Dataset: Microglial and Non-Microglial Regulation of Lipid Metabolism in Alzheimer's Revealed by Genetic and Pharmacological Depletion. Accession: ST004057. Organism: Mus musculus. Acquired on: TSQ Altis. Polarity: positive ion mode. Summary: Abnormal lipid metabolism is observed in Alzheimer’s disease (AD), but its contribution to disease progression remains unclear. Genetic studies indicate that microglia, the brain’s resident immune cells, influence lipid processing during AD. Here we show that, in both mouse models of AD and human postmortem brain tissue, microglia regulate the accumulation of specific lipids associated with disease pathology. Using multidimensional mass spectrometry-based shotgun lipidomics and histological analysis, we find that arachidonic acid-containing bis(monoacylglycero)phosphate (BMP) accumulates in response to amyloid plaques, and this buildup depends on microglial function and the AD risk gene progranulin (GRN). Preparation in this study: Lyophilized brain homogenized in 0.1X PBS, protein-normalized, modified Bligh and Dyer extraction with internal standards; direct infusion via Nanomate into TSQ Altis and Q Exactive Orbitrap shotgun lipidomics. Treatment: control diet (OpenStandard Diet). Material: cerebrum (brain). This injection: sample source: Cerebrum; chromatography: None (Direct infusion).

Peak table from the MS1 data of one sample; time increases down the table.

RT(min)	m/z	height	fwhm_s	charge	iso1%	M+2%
0.06	578.7	2.6e5	4	-	-	-
0.07	716.0	8.8e4	7	-	-	-
0.07	679.8	8.3e4	4	-	-	-
0.09	575.6	1.2e6	4	-	-	-
0.09	654.3	1.3e5	11	-	-	-
0.09	687.7	4.5e4	5	-	-	-
0.10	667.9	1.1e5	10	-	-	-
0.10	496.4	9.4e4	6	-	-	-
0.11	505.1	2.4e5	13	-	-	-
0.11	645.2	2.2e5	4	-	-	-
0.11	655.8	2.1e5	6	-	-	-
0.11	485.4	2.0e5	7	-	-	-
0.11	664.6	7.3e4	5	-	-	-
0.12	701.9	1.0e5	5	-	-	-
0.12	711.1	8.5e4	7	-	-	-
0.14	667.0	1.3e5	4	-	-	-
0.14	793.8	7.9e4	4	-	-	-
0.15	542.0	4.0e5	10	-	-	-
0.16	543.6	1.7e5	5	-	-	-
0.16	593.6	8.2e4	4	-	-	-
0.16	538.4	7.3e4	10	-	-	-
0.17	530.7	8.9e4	9	-	-	-
0.19	560.7	2.9e5	8	-	-	-
0.19	632.0	9.9e4	7	-	-	-
0.20	519.5	1.2e5	7	-	-	-
0.21	748.3	7.8e4	12	-	-	-
0.21	685.8	7.5e4	4	-	-	-
0.26	562.8	4.0e5	11	-	-	-
